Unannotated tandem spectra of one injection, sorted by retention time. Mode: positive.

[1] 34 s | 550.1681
|m/z|Intensität [%]|
|:---|:---|
|385.085|100|
|238.016|31|
|176.015|26|
|367.074|21|
|339.079|19|
|120.081|16|
|222.021|15|
|264.053|6|
|321.071|6|
|222.042|6|
|385.039|6|
|166.086|5|
|264.842|4|
|258.116|4|
|264.080|4|
|333.825|4|

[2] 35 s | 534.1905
|m/z|Intensität [%]|
|:---|:---|
|369.113|100|
|222.044|69|
|240.055|31|
|178.054|11|
|351.101|6|
|204.034|6|
|196.064|5|
|120.081|5|
|387.122|4|
|166.087|4|

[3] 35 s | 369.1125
|m/z|Intensität [%]|
|:---|:---|
|222.044|100|
|369.113|58|
|240.054|44|
|178.054|39|
|220.040|19|
|264.030|16|
|196.065|14|
|337.047|10|
|351.102|8|
|176.038|8|
|204.033|8|
|183.033|6|
|83.049|4|

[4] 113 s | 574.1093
|m/z|Intensität [%]|
|:---|:---|
|219.018|100|
|237.028|89|
|454.067|63|
|472.076|46|
|279.039|36|
|261.028|34|
|294.029|30|
|98.975|21|
|396.062|12|
|347.095|11|
|201.008|10|
|289.023|10|
|270.027|10|
|312.038|10|
|282.028|9|
|158.996|8|
|170.997|7|
|307.033|7|

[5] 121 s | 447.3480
|m/z|Intensität [%]|
|:---|:---|
|224.055|100|
|196.061|74|
|242.066|16|
|181.037|11|
|137.047|5|
|153.054|5|

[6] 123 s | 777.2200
|m/z|Intensität [%]|
|:---|:---|
|194.045|100|
|224.056|94|
|166.050|90|
|196.060|59|
|212.055|35|
|242.066|20|
|181.037|12|
|137.047|6|
|153.054|5|
|123.044|5|
|110.060|5|
|138.055|4|
|95.049|3|

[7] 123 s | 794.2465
|m/z|Intensität [%]|
|:---|:---|
|224.056|100|
|196.061|61|
|242.066|52|
|194.045|17|
|166.050|15|
|212.055|10|
|181.037|10|
|153.054|4|
|137.047|3|

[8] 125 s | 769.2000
|m/z|Intensität [%]|
|:---|:---|
|185.042|100|
|396.090|81|
|231.048|49|
|203.053|15|
|756.745|3|

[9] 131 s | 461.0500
|m/z|Intensität [%]|
|:---|:---|
|277.997|100|
|84.960|91|
|224.023|85|
|242.034|55|
|240.018|54|
|296.007|49|
|258.029|40|
|214.016|33|
|215.023|32|
|209.000|30|
|212.023|26|
|194.012|24|
|102.970|21|
|387.051|19|
|197.012|11|
|268.996|10|
|268.011|9|
|227.009|8|

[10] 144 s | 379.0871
|m/z|Intensität [%]|
|:---|:---|
|169.047|100|
|141.052|55|
|97.026|49|
|113.021|47|
|95.010|46|
|157.047|45|
|96.018|41|
|125.021|30|
|127.037|27|
|128.044|25|
|379.089|20|
|114.029|14|
|83.010|13|
|186.050|12|
|139.036|12|
|156.039|11|
|110.034|9|
|158.055|9|

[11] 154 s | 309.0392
|m/z|Intensität [%]|
|:---|:---|
|84.960|100|
|268.013|72|
|212.040|41|
|189.036|37|
|286.023|31|
|203.034|28|
|170.081|15|
|162.007|15|
|166.034|15|
|277.050|13|
|240.017|13|
|165.042|11|
|112.039|11|
|180.031|7|
|166.049|7|
|102.970|6|
|286.054|5|
|258.029|4|

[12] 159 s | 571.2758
|m/z|Intensität [%]|
|:---|:---|
|571.278|100|
|489.303|68|
|447.255|37|
|285.167|21|
|227.125|9|
|287.148|7|
|156.018|5|
|388.890|5|
|474.320|5|
|123.065|5|
|376.211|5|
|471.257|5|
|146.977|4|
|152.012|4|
|465.258|4|
|94.118|4|
|248.944|4|

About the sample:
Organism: Zea mays, Bacillus subtilis
MS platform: Q-Exactive
Preparation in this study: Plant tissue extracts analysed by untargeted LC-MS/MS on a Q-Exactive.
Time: time point T2
Material: root
Study: Corn Time Laps II
MassIVE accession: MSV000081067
